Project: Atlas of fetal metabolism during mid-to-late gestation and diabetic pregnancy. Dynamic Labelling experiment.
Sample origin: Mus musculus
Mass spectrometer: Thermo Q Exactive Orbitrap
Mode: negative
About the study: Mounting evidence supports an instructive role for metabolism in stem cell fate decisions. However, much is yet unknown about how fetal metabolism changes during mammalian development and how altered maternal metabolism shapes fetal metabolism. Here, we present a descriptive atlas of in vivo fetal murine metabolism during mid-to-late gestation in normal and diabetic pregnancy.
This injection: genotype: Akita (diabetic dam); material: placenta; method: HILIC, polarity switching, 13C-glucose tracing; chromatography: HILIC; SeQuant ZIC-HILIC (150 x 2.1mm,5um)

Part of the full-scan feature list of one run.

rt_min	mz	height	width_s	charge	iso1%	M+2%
20.32	510.8733	1.7e4	342	-	-	-
20.32	644.8152	1.6e4	242	-	-	-
20.32	312.9022	1.3e4	390	-	-	-
20.32	214.9376	1.2e4	308	-	-	-
20.32	567.8375	1.0e4	76	-	-	-
20.32	441.8495	1.0e4	75	-	-	-
20.32	117.0442	8.4e3	29	-	-	-
20.38	292.9151	5.0e4	305	-	-	-
20.38	436.8675	1.3e4	453	-	-	-
20.38	343.0619	1.1e4	177	-	-	-
20.38	124.9898	1.0e4	134	-	-	-
20.38	125.0956	9.5e3	23	-	-	-
20.38	237.8699	9.1e3	29	-	-	-
20.38	150.0002	9.0e3	105	-	-	-
20.38	161.0816	8.8e3	59	-	-	-
20.43	270.8923	2.0e4	335	-	-	-
20.43	393.8609	1.9e4	406	-	-	-
20.43	662.8259	1.4e4	315	-	-	-
20.43	88.9865	1.4e4	138	-	-	-
20.43	109.9404	1.3e4	455	-	-	-
20.43	252.9507	8.6e3	36	-	-	-
20.48	139.0054	1.4e5	456	-	-	-
20.48	447.9941	1.7e4	364	-	-	-
20.48	432.8538	1.2e4	365	-	-	-
20.48	166.0470	1.2e4	65	-	-	-
20.48	394.8581	1.1e4	332	-	-	-
20.48	198.9481	9.4e3	79	-	-	-
20.54	232.9357	1.3e5	385	-	-	-
20.54	370.8917	3.3e4	289	-	-	-
20.54	466.8667	1.9e4	98	-	-	-
20.54	274.8908	1.4e4	302	-	-	-
20.54	233.9353	1.4e4	331	-	-	-
20.54	123.0377	7.4e3	16	-	-	-
20.59	232.9480	3.7e4	295	-	-	-
20.59	156.9545	2.0e4	46	-	-	-
20.59	224.9144	9.1e3	59	-	-	-
20.59	177.0906	9.1e3	115	-	-	-
20.59	171.9588	8.4e3	20	-	-	-
20.65	430.8580	2.4e4	256	-	-	-
20.65	381.2013	9.6e3	46	-	-	-
20.65	229.0708	8.9e3	16	-	-	-
20.70	552.7990	2.2e4	318	-	-	-
20.70	432.8965	1.7e4	368	-	-	-
20.70	240.8695	1.1e4	92	-	-	-
20.70	146.0444	8.8e3	17	-	-	-
20.70	311.9126	8.4e3	52	-	-	-
20.76	370.8502	1.9e4	446	-	-	-
20.76	352.8401	1.5e4	469	-	-	-
20.76	366.0459	9.5e3	49	-	-	-
20.76	347.8569	8.7e3	26	-	-	-
20.81	136.9475	2.5e4	404	-	-	-
20.81	492.8602	1.1e4	92	-	-	-
20.81	182.9870	1.0e4	601	-	-	-
20.81	567.8377	9.4e3	56	-	-	-
20.87	288.0691	1.9e4	308	-	-	-
20.87	76.9809	1.8e4	354	-	-	-
20.87	183.0658	1.1e4	229	-	-	-
20.87	220.9473	1.1e4	352	-	-	-
20.87	199.1325	9.8e3	43	-	-	-
20.87	224.0816	9.0e3	43	-	-	-
20.92	191.0923	9.9e3	59	-	-	-
20.98	310.8842	9.4e3	79	-	-	-
21.03	136.9898	2.3e4	272	-	-	-
21.03	214.9252	2.3e4	358	-	-	-
21.03	212.0920	9.1e3	29	-	-	-
21.03	96.0439	7.9e3	29	-	-	-
21.09	548.8273	1.2e4	98	-	-	-
21.14	291.0822	2.8e4	108	-	-	-
21.14	124.0058	2.0e4	33	-	-	-
21.14	124.0136	1.1e4	19	-	-	-
21.14	514.8143	9.5e3	49	-	-	-
21.20	156.9550	2.0e4	88	-	-	-
21.20	470.8508	1.9e4	285	-	-	-
21.20	204.0874	8.7e3	26	-	-	-
21.25	103.0385	1.0e4	46	-	-	-
21.30	146.9858	1.1e4	26	-	-	-
21.30	171.9588	9.8e3	16	-	-	-
21.30	334.8837	8.8e3	29	-	-	-
21.36	125.0956	1.0e4	52	-	-	-
21.36	165.0655	8.9e3	26	-	-	-
21.41	392.8740	1.8e4	321	-	-	-
21.41	378.8554	9.2e3	26	-	-	-
21.47	386.8460	9.3e3	69	-	-	-
21.52	94.9945	1.4e4	26	-	-	-
21.52	97.0279	8.0e3	33	-	-	-
21.58	254.9300	2.7e4	325	-	-	-
21.58	167.0522	1.5e4	832	-	-	-
21.58	229.0712	9.1e3	23	-	-	-
21.63	154.9705	1.0e5	311	-	-	-
21.63	96.9957	2.4e4	338	-	-	-
21.63	208.9331	1.8e4	79	-	-	-
21.63	244.0826	1.1e4	65	-	-	-
21.63	183.1011	9.3e3	88	-	-	-
21.63	204.0875	9.2e3	30	-	-	-
21.63	137.0228	9.0e3	36	-	-	-
21.68	194.9632	2.5e4	302	-	-	-
21.68	94.0075	2.4e4	249	-	-	-
21.68	94.9883	1.4e4	147	-	-	-
21.74	410.8838	1.8e4	328	-	-	-
21.74	181.0603	1.2e4	121	-	-	-
21.74	119.0599	1.0e4	95	-	-	-
21.74	96.0188	7.8e3	23	-	-	-
21.79	377.8401	1.2e4	40	-	-	-
21.79	241.2161	8.9e3	43	-	-	-
21.79	166.0243	8.3e3	23	-	-	-
21.85	168.0763	9.8e3	75	-	-	-
21.96	514.8141	9.8e3	23	-	-	-
21.96	137.0704	8.6e3	26	-	-	-
22.01	366.8491	1.3e4	85	-	-	-
22.01	347.8571	1.2e4	43	-	-	-
22.01	458.8494	9.6e3	23	-	-	-
22.07	414.8559	1.5e4	335	-	-	-
22.07	397.8362	1.4e4	79	-	-	-
22.07	118.0493	1.1e4	121	-	-	-
22.12	154.0493	1.3e4	255	-	-	-
22.12	354.8890	1.2e4	26	-	-	-
22.18	469.9757	1.1e4	98	-	-	-
22.23	262.1437	1.2e4	421	-	-	-
22.23	569.9347	1.1e4	40	-	-	-
22.23	360.8864	9.7e3	26	-	-	-
22.29	156.9550	1.4e4	13	-	-	-
22.29	112.0136	8.6e3	23	-	-	-
22.29	148.0136	8.3e3	26	-	-	-
22.34	100.0024	4.4e4	138	-	-	-
22.34	240.1420	1.9e4	401	-	-	-
22.34	260.9279	1.2e4	72	-	-	-
22.34	117.0193	1.1e4	33	-	-	-
22.34	215.0916	1.1e4	128	-	-	-
22.34	226.0719	8.5e3	29	-	-	-
22.34	165.0654	8.3e3	33	-	-	-
22.40	376.8586	9.5e4	520	-	-	-
22.40	398.8386	1.5e4	141	-	-	-
22.40	234.9559	1.2e4	95	-	-	-
22.40	358.8473	1.1e4	43	-	-	-
22.40	144.0187	9.2e3	23	-	-	-
22.45	294.9103	7.9e4	462	-	-	-
22.45	94.9824	2.0e4	23	-	-	-
22.45	290.8872	1.9e4	30	-	-	-
22.45	156.9547	1.5e4	16	-	-	-
22.45	460.8410	1.3e4	43	-	-	-
22.45	94.9946	1.3e4	30	-	-	-
22.45	199.0961	1.3e4	719	-	-	-
22.45	356.8636	1.2e4	88	-	-	-
22.45	146.9858	9.7e3	23	-	-	-
22.51	316.8918	5.5e4	59	-	-	-
22.51	276.8998	4.9e4	472	-	-	-
22.51	416.8517	3.0e4	59	-	-	-
22.51	294.9223	1.6e4	288	-	-	-
22.51	224.9144	1.3e4	62	-	-	-
22.51	542.7886	1.0e4	33	-	-	-
22.56	482.8221	4.0e4	29	-	-	-
22.56	343.8688	2.6e4	20	-	-	-
22.56	342.8708	2.6e4	72	-	-	-
22.56	363.8649	2.2e4	16	-	-	-
22.56	194.0556	2.1e4	128	-	-	-
22.56	464.8107	1.6e4	16	-	-	-
22.56	206.0669	1.1e4	43	-	-	-
22.56	122.0708	1.0e4	29	-	-	-
22.61	382.8634	5.0e4	26	-	-	-
22.61	448.8347	3.3e4	23	-	-	-
22.61	340.9074	2.6e4	46	-	-	-
22.61	323.8723	1.2e4	16	-	-	-
22.67	355.8768	3.0e4	29	-	-	-
22.67	406.8791	2.5e4	23	-	-	-
22.67	396.8502	2.2e4	16	-	-	-
22.67	588.7857	1.9e4	13	-	-	-
22.67	322.8908	1.8e4	23	-	-	-
22.67	422.8563	1.6e4	13	-	-	-
22.72	488.8263	3.2e4	40	-	-	-
22.72	391.8648	2.2e4	13	-	-	-
22.72	628.7683	1.7e4	13	-	-	-
22.72	366.8866	1.7e4	60	-	-	-
22.72	220.0825	1.3e4	36	-	-	-
22.72	123.0377	1.1e4	79	-	-	-
22.78	100.0024	6.0e4	26	-	-	-
22.78	372.8915	5.4e4	64	-	-	-
22.78	179.0557	5.2e4	134	-	-	-
22.78	155.0445	4.2e4	148	-	-	-
22.78	351.8883	3.1e4	33	-	-	-
22.78	76.9865	3.0e4	52	-	-	-
22.78	438.8629	2.5e4	64	-	-	-
22.78	72.9916	2.3e4	151	-	-	-
22.78	412.8838	2.1e4	43	-	-	-
22.78	346.9121	2.1e4	13	-	-	-
22.78	140.0337	1.9e4	170	-	-	-
22.78	167.0446	1.7e4	157	-	-	-
22.78	115.0133	1.5e4	118	-	-	-
22.78	221.0666	1.3e4	88	-	-	-
22.83	125.0340	1.7e5	124	-	-	-
22.83	92.0239	1.1e5	128	-	-	-
22.83	99.0184	1.1e5	105	-	-	-
22.83	123.0184	8.6e4	144	-	-	-
22.83	138.0292	6.8e4	121	-	-	-
22.83	191.0559	4.8e4	134	-	-	-
22.83	93.0079	4.3e4	85	-	-	-
22.83	85.0028	4.0e4	75	-	-	-
22.83	126.0292	3.5e4	147	-	-	-
22.83	154.0606	3.3e4	144	-	-	-
22.83	478.8554	2.9e4	50	-	-	-
22.83	132.0187	2.7e4	59	-	-	-
22.83	168.0399	2.7e4	85	-	-	-
22.83	177.0402	2.7e4	118	-	-	-
22.83	375.8671	2.5e4	23	-	-	-
22.83	94.0031	2.3e4	49	-	-	-
22.83	79.0287	2.2e4	101	-	-	-
22.83	156.0398	2.1e4	56	-	-	-
22.83	404.8702	2.1e4	30	-	-	-
22.83	188.0563	1.9e4	154	-	-	-
22.83	218.0669	1.7e4	124	-	-	-
22.83	136.0135	1.7e4	85	-	-	-
22.83	127.0384	1.6e4	101	-	-	-
22.83	230.0669	1.3e4	124	-	-	-
22.89	559.8114	1.8e5	16	-	-	-
22.89	685.7714	1.8e5	13	-	-	-
22.89	111.0184	1.7e5	124	-	-	-
22.89	86.0232	1.6e5	147	-	-	-
22.89	579.8078	1.6e5	13	-	-	-
22.89	82.0283	1.5e5	174	-	-	-
22.89	137.0340	1.4e5	124	-	-	-
22.89	108.0187	1.4e5	137	-	-	-
22.89	121.0391	1.4e5	154	-	-	-
22.89	110.0344	1.4e5	134	-	-	-
22.89	113.0341	1.3e5	105	-	-	-
22.89	124.0500	1.1e5	157	-	-	-
22.89	119.0234	1.1e5	105	-	-	-
22.89	118.0394	1.1e5	190	-	-	-
22.89	771.7395	1.1e5	16	-	-	-
22.89	97.0392	1.1e5	131	-	-	-
22.89	96.0075	1.0e5	105	-	-	-
22.89	114.0181	9.6e4	134	-	-	-
22.89	75.0072	9.2e4	164	-	-	-
22.89	146.0343	9.0e4	108	-	-	-
22.89	164.0449	8.8e4	131	-	-	-
22.89	72.0076	8.8e4	95	-	-	-
22.89	150.0292	8.7e4	108	-	-	-
22.89	152.0449	8.6e4	131	-	-	-
22.89	844.7174	8.6e4	17	-	-	-
22.89	791.7358	8.6e4	13	-	-	-
22.89	162.0656	8.1e4	137	-	-	-
22.89	149.0452	7.9e4	174	-	-	-
22.89	133.0503	7.9e4	190	-	-	-
22.89	127.0497	7.9e4	147	-	-	-
22.89	139.0497	7.6e4	157	-	-	-
22.89	160.0500	7.4e4	151	-	-	-
22.89	166.0603	7.1e4	229	-	-	-
22.89	110.0232	6.9e4	134	-	-	-
22.89	140.0449	6.7e4	121	-	-	-
22.89	133.0391	6.4e4	190	-	-	-
22.89	161.0453	6.3e4	131	-	-	-
22.89	178.0606	6.3e4	131	-	-	-
22.89	112.0388	6.2e4	177	-	-	-
22.89	151.0497	5.9e4	92	-	-	-
22.89	189.0766	5.6e4	187	-	-	-
22.89	116.0238	5.5e4	134	-	-	-
22.89	141.0289	5.5e4	121	-	-	-
22.89	111.0548	5.3e4	154	-	-	-
22.89	138.0656	5.2e4	151	-	-	-
22.89	120.0187	4.9e4	95	-	-	-
22.89	135.0547	4.7e4	164	-	-	-
22.89	135.0184	4.5e4	92	-	-	-
22.89	115.0497	4.5e4	144	-	-	-
22.89	149.0340	4.4e4	108	-	-	-
22.89	202.0719	4.4e4	170	-	-	-
22.89	94.0283	4.3e4	128	-	-	-
22.89	348.3858	3.8e4	13	-	-	-
22.89	153.0289	3.7e4	114	-	-	-
22.89	124.0388	3.5e4	137	-	-	-
22.89	162.0293	3.3e4	124	-	-	-
22.89	129.0290	2.9e4	75	-	-	-
22.89	84.0076	2.9e4	134	-	-	-
22.89	137.0452	2.8e4	72	-	-	-
22.89	126.0180	2.8e4	88	-	-	-
22.89	112.0024	2.7e4	72	-	-	-
22.89	180.0399	2.6e4	118	-	-	-
22.89	127.0133	2.5e4	128	-	-	-
22.89	216.0876	2.5e4	197	-	-	-
22.89	180.0763	2.2e4	154	-	-	-
22.89	417.8596	2.1e4	37	-	-	-
22.89	153.0653	2.0e4	88	-	-	-
22.89	124.0136	1.8e4	56	-	-	-
22.89	96.0552	1.6e4	200	-	-	-
22.89	142.0394	1.5e4	190	-	-	-
22.89	125.0592	1.4e4	362	-	-	-
22.94	107.0348	1.7e5	295	-	-	-
22.94	130.0394	1.5e5	190	-	-	-
22.94	120.0551	1.4e5	183	-	-	-
22.94	145.0504	1.3e5	197	-	-	-
22.94	150.0656	1.2e5	193	-	-	-
22.94	80.9637	1.2e5	210	-	-	-
22.94	123.0547	1.2e5	187	-	-	-
22.94	163.0608	1.1e5	193	-	-	-
22.94	202.9510	1.1e5	27	-	-	-
22.94	81.0443	1.1e5	124	-	-	-
22.94	175.0609	1.0e5	151	-	-	-
22.94	240.9484	9.9e4	50	-	-	-
22.94	291.1986	9.1e4	10	-	-	-
22.94	163.9619	8.6e4	20	-	-	-
22.94	121.0503	8.3e4	282	-	-	-
22.94	187.0609	8.0e4	128	-	-	-
22.94	131.0349	7.2e4	262	-	-	-
22.94	159.0660	6.9e4	193	-	-	-
22.94	117.9270	6.8e4	13	-	-	-
22.94	123.9692	6.6e4	17	-	-	-
22.94	82.0395	6.5e4	72	-	-	-
22.94	162.9517	6.0e4	48	-	-	-
22.94	173.0453	5.6e4	164	-	-	-
22.94	162.9642	5.0e4	17	-	-	-
22.94	144.0551	5.0e4	56	-	-	-
22.94	124.9701	4.8e4	40	-	-	-
22.94	147.0660	4.6e4	207	-	-	-
22.94	100.0388	4.5e4	177	-	-	-
22.94	177.0766	4.4e4	187	-	-	-
22.94	122.9613	4.2e4	23	-	-	-
22.94	146.0708	4.2e4	105	-	-	-
22.94	277.1829	4.1e4	20	-	-	-
22.94	108.0551	3.6e4	200	-	-	-
22.94	90.0083	3.3e4	23	-	-	-
22.94	87.0549	3.2e4	115	-	-	-
22.94	122.9697	3.1e4	41	-	-	-
22.94	280.9410	3.0e4	57	-	-	-
22.94	190.0719	2.9e4	148	-	-	-
22.94	134.0707	2.4e4	190	-	-	-
22.94	135.0659	2.3e4	23	-	-	-
22.94	198.0769	2.1e4	72	-	-	-
22.94	142.0493	1.9e4	174	-	-	-
22.94	113.0228	1.6e4	200	-	-	-
23.00	269.2474	1.7e5	10	-	-	-
23.00	96.9833	1.7e5	17	-	-	-
23.00	77.9681	1.6e5	17	-	-	-
23.00	156.9533	1.5e5	10	-	-	-
23.00	94.9760	1.4e5	17	-	-	-
23.00	78.9653	1.3e5	17	-	-	-
23.00	266.9279	1.2e5	57	-	-	-
23.00	241.2159	1.2e5	13	-	-	-
23.00	200.9558	1.1e5	57	-	-	-
23.00	94.9822	1.1e5	13	-	-	-
23.00	134.9839	9.4e4	69	-	-	-
23.00	381.2013	9.3e4	17	-	-	-
23.00	173.9560	8.8e4	13	-	-	-
23.00	156.9067	8.3e4	10	-	-	-
23.00	272.0175	8.3e4	24	-	-	-
23.00	299.2577	7.6e4	10	-	-	-
23.00	195.9043	7.3e4	10	-	-	-
23.00	100.0001	7.2e4	30	-	-	-
23.00	164.9626	7.0e4	40	-	-	-
23.00	232.9357	6.8e4	20	-	-	-
23.00	94.9817	6.0e4	17	-	-	-
23.00	272.8820	5.9e4	16	-	-	-
23.00	434.8531	5.7e4	17	-	-	-
23.00	116.9609	5.4e4	10	-	-	-
23.00	384.8739	5.4e4	29	-	-	-
23.00	351.1909	5.1e4	17	-	-	-
23.00	82.9731	5.0e4	30	-	-	-
23.00	155.9452	4.8e4	13	-	-	-
23.00	94.9755	4.8e4	20	-	-	-
23.00	126.9033	4.4e4	54	-	-	-
23.00	162.9510	4.3e4	30	-	-	-
23.00	156.9426	3.4e4	16	-	-	-
23.00	474.8457	3.3e4	29	-	-	-
23.00	540.8170	3.1e4	46	-	-	-
23.00	331.8920	2.7e4	29	-	-	-
23.00	188.9465	2.0e4	61	-	-	-
23.00	156.1013	1.6e4	217	-	-	-
23.00	137.0228	1.4e4	76	-	-	-
23.05	176.9401	1.8e5	17	-	-	-
23.05	292.1907	1.7e5	13	-	-	-
23.05	226.1798	1.7e5	14	-	-	-
23.05	220.1454	1.6e5	13	-	-	-
23.05	114.9346	1.3e5	20	-	-	-
23.05	290.0279	1.1e5	51	-	-	-
23.05	133.0642	9.6e4	14	-	-	-
23.05	207.1375	8.7e4	13	-	-	-
23.05	109.9404	8.2e4	13	-	-	-
23.05	96.9680	7.9e4	27	-	-	-
23.05	186.1120	7.3e4	10	-	-	-
23.05	260.1278	6.7e4	13	-	-	-
23.05	79.9554	6.4e4	33	-	-	-
23.05	98.9504	6.2e4	13	-	-	-
23.05	139.9364	6.1e4	14	-	-	-
23.05	216.9328	6.0e4	23	-	-	-
23.05	116.9328	5.7e4	17	-	-	-
23.05	300.9151	3.9e4	53	-	-	-
23.05	308.9713	3.5e4	17	-	-	-
23.05	306.9712	3.4e4	69	-	-	-
23.05	250.0354	3.3e4	44	-	-	-
23.05	111.9358	3.1e4	14	-	-	-
23.05	160.9632	1.3e4	30	-	-	-
23.11	235.1801	1.7e5	14	1	13	-
23.11	331.2660	1.6e5	17	1	15	-
23.11	280.2634	5.0e4	14	-	-	-
23.11	163.0384	2.4e4	17	-	-	-
23.11	224.9144	1.9e4	31	-	-	-
23.16	306.9202	6.3e4	63	-	-	-
23.16	110.0708	1.4e4	24	-	-	-
23.16	292.9073	1.1e4	17	-	-	-
23.22	163.1111	1.0e5	14	-	-	-
23.22	183.0799	2.3e4	17	-	-	-
23.22	346.9122	2.0e4	31	-	-	-
23.28	105.0541	1.2e4	104	-	-	-
23.28	131.9662	1.0e4	65	-	-	-
